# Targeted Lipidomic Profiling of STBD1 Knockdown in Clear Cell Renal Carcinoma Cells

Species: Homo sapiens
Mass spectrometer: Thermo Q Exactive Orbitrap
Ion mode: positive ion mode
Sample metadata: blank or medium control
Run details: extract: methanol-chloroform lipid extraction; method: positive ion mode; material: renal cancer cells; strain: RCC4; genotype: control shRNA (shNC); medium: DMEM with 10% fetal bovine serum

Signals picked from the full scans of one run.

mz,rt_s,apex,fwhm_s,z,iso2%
369.352,1057,3.1e5,7,1,-
621.618,1057,1.7e5,8,1,-
647.634,1057,1.5e5,5,-,-
565.556,1057,1.5e5,7,1,-
925.856,1057,1.3e5,5,-,-
537.524,1057,8.9e4,7,-,-
631.144,1057,4.0e4,7,-,-
285.206,1057,3.4e4,232,-,-
608.671,1059,1.4e5,8,-,-
1021.914,1059,1.3e5,5,-,-
1042.974,1059,1.3e5,7,1,-
731.714,1059,1.7e4,66,-,-
995.898,1060,3.8e5,7,1,-
1061.020,1060,8.5e4,5,1,-
691.660,1060,6.8e4,5,-,-
419.316,1060,2.9e4,198,-,-
266.248,1060,1.8e4,54,-,-
263.164,1060,1.8e4,29,-,-
890.891,1062,2.0e5,5,1,20
1035.003,1062,6.6e4,13,-,-
1030.974,1064,5.3e4,7,1,-
1004.958,1065,1.2e5,7,1,-
978.943,1065,8.8e4,7,1,-
578.630,1065,6.2e4,6,2,-
1156.253,1065,3.8e4,5,-,-
654.677,1065,1.9e4,7,-,-
948.932,1067,2.8e5,6,1,-
537.525,1067,8.8e4,6,-,-
565.556,1067,7.0e4,6,-,-
676.669,1067,6.9e4,6,-,-
1044.990,1068,1.9e5,6,1,-
622.687,1068,8.1e4,8,1,-
369.352,1070,3.7e5,7,1,-
1023.930,1070,9.1e4,7,-,-
976.964,1075,1.6e5,10,-,-
636.702,1075,7.7e4,10,1,-
677.681,1076,1.5e5,5,-,-
1073.022,1076,8.6e4,7,-,-
565.555,1076,7.0e4,8,-,-
1047.005,1078,1.3e5,10,1,-
